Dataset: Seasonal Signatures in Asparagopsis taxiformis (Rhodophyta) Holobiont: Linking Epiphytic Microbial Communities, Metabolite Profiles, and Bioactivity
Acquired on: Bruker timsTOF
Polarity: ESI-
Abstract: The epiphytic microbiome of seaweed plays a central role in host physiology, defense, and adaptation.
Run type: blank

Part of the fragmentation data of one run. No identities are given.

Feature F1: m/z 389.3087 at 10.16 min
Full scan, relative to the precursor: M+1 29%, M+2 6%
[329.278,48] | [329.292,100] | [330.296,43]

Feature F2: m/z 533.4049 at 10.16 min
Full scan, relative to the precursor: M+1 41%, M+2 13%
[473.386,100] | [474.387,47] | [475.386,7]

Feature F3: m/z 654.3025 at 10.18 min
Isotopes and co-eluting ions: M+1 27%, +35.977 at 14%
[112.985,100] | [126.905,4] | [312.292,6]

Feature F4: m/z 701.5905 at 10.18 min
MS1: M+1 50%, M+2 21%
[312.288,12] | [313.297,7] | [641.575,100]
[642.536,5] | [642.571,48] | [643.569,16]
[643.635,5]

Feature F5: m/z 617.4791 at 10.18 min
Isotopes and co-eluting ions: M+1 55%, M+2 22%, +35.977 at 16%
[363.184,100] | [364.190,27] | [531.372,53]
[532.383,16] | [533.380,14] | [601.451,57]
[602.449,25] | [617.483,37]

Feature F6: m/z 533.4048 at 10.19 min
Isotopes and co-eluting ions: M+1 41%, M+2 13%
[473.385,100] | [474.388,25] | [475.387,4]

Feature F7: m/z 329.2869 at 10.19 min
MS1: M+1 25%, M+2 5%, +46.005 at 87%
[283.263,2] | [284.269,2] | [311.278,7]
[312.281,5] | [313.258,10] | [314.257,2]
[329.290,100]

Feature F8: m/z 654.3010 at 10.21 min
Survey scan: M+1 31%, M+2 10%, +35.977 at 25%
[112.986,100] | [162.983,19] | [165.042,9]
[617.485,9]

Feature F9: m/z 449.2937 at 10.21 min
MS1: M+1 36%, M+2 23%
[363.184,100] | [364.188,22] | [365.183,15]
[405.288,8] | [433.265,35] | [434.262,19]

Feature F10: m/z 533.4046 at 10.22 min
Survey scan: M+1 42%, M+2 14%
[473.385,100] | [474.387,39] | [475.391,7]

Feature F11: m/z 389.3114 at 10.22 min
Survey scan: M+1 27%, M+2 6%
[329.285,100]

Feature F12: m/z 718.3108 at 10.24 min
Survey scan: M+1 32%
[312.291,100] | [313.292,34] | [716.600,14]

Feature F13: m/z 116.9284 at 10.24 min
[100.928,35] | [116.930,100]

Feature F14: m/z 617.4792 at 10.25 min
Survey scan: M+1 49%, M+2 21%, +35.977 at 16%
[363.184,100] | [364.183,13] | [531.371,56]
[532.377,17] | [533.376,12] | [601.450,64]
[602.458,44] | [603.455,9] | [617.482,30]

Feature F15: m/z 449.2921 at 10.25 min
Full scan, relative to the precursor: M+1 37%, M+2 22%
[363.185,100] | [364.186,24] | [365.182,7]
[433.241,12] | [433.265,31] | [434.244,8]
[434.268,10]

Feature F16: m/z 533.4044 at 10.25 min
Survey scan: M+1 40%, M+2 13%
[473.385,100] | [474.387,45] | [475.384,7]

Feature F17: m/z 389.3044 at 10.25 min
[215.105,24] | [329.289,100]

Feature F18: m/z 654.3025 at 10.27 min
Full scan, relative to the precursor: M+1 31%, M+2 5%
[112.985,7] | [118.993,39] | [162.982,100]
[312.290,43] | [313.298,6] | [534.302,3]

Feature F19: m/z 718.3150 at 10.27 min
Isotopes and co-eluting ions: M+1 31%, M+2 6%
[312.291,100] | [313.282,9] | [313.293,20]
[514.926,13] | [681.623,9]

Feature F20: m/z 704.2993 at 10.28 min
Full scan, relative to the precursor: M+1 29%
[300.264,15] | [312.293,14] | [641.572,38]
[642.574,100] | [643.567,60] | [644.571,19]

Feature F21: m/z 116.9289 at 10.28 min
[100.925,100] | [116.929,87]

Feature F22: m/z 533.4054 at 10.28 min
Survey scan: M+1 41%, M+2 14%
[126.905,4] | [473.385,100] | [474.388,47]
[475.383,7]

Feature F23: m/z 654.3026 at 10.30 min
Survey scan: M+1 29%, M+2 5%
[112.986,15] | [118.993,46] | [162.983,100]
[163.987,5] | [312.292,44] | [313.295,12]
[341.007,3] | [534.304,3]

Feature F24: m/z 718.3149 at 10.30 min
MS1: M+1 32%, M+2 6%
[312.291,100] | [313.295,31] | [716.601,7]

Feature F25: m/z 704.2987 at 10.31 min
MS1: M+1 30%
[126.905,21] | [256.271,12] | [312.290,11]
[594.250,10] | [641.579,23] | [642.575,100]
[643.579,72] | [644.575,26]

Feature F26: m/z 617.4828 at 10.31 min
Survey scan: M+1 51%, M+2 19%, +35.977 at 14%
[363.186,79] | [364.184,19] | [365.188,19]
[531.374,100] | [532.378,47] | [601.450,80]
[602.456,33] | [603.453,12] | [617.482,41]

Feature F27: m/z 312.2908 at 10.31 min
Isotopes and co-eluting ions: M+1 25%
[221.068,100]

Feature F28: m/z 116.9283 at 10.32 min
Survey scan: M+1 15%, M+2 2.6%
[100.927,100] | [116.928,90]

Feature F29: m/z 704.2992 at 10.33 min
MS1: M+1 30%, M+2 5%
[641.574,28] | [642.575,100] | [643.574,47]
[644.575,24]

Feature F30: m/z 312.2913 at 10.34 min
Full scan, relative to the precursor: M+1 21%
[221.068,100]

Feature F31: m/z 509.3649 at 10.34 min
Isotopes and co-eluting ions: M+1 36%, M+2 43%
[363.186,98] | [391.160,100]

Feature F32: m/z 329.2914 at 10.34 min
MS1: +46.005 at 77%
[283.264,6] | [295.240,1] | [311.279,8]
[313.252,4] | [329.288,100]

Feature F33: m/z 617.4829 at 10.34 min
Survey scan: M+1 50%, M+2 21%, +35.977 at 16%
[363.185,64] | [364.185,16] | [404.468,8]
[531.372,100] | [532.374,26] | [533.370,9]
[601.452,49] | [602.451,32] | [617.482,47]

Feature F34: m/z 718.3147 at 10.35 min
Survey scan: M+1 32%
[165.041,4] | [312.292,100] | [313.296,27]
[578.275,4] | [671.594,4] | [716.589,6]

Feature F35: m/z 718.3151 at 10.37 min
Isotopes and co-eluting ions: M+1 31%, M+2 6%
[312.291,100] | [313.296,23] | [534.282,3]
[578.276,3] | [680.614,3]

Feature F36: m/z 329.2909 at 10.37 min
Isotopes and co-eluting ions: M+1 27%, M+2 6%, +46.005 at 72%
[283.267,5] | [311.277,11] | [312.282,1]
[313.258,11] | [329.289,100]

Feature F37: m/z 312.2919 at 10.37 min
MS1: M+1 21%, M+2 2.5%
[250.054,100]

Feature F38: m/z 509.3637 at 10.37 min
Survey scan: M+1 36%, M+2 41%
[363.182,81] | [363.192,100]

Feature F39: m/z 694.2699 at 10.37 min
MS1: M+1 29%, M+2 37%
[126.905,100] | [365.338,55]

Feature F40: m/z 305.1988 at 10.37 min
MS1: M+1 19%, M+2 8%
[219.090,97] | [289.167,100] | [305.201,67]

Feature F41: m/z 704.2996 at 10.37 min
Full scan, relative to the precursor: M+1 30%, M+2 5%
[312.293,8] | [408.305,7] | [641.564,22]
[642.535,9] | [642.577,100] | [643.577,36]
[644.576,16] | [702.573,7]

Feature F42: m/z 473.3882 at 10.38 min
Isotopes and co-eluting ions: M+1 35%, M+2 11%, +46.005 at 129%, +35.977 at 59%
[219.089,16] | [226.788,25] | [457.330,8]
[457.357,13] | [473.385,100]

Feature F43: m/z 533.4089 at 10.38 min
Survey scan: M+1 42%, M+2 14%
[473.386,100] | [474.389,46] | [475.384,11]

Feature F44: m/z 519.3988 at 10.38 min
[473.385,100] | [474.389,41] | [475.384,13]

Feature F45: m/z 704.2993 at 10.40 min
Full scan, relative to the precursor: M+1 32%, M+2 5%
[312.293,20] | [641.571,14] | [642.574,100]
[643.573,36] | [644.568,14] | [702.543,7]

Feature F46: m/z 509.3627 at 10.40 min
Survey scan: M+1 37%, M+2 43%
[363.183,100] | [365.185,55]

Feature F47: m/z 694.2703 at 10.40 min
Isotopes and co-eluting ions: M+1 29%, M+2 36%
[126.905,100]

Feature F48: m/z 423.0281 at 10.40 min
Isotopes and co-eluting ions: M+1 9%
[423.422,100]

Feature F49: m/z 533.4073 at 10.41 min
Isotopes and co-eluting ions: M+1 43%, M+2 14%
[473.385,100] | [474.387,34] | [475.387,7]

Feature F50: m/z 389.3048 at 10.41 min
[329.290,100]

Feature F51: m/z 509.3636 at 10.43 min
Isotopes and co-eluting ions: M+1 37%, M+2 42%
[241.218,47] | [363.187,100]

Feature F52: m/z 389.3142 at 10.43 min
[329.286,100] | [330.283,33]

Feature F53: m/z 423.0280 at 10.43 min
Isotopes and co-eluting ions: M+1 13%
[131.748,100]

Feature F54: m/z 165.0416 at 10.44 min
[149.012,100]

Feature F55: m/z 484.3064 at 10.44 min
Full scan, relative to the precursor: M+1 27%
[366.219,100]

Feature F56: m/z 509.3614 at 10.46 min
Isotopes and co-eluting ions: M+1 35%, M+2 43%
[363.184,100]

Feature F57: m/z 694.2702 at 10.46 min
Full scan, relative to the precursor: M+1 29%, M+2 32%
[216.832,90] | [674.285,100]

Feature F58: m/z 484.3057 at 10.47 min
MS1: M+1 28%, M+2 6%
[312.286,100] | [439.180,88]

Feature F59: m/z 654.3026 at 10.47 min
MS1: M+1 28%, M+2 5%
[112.986,8] | [145.028,17] | [162.982,11]
[171.008,5] | [189.019,27] | [312.291,100]
[313.295,23] | [484.305,31] | [485.311,12]

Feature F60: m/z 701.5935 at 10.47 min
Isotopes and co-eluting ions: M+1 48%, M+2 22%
[312.292,17] | [313.292,4] | [456.274,4]
[641.572,100] | [642.576,47] | [643.571,13]
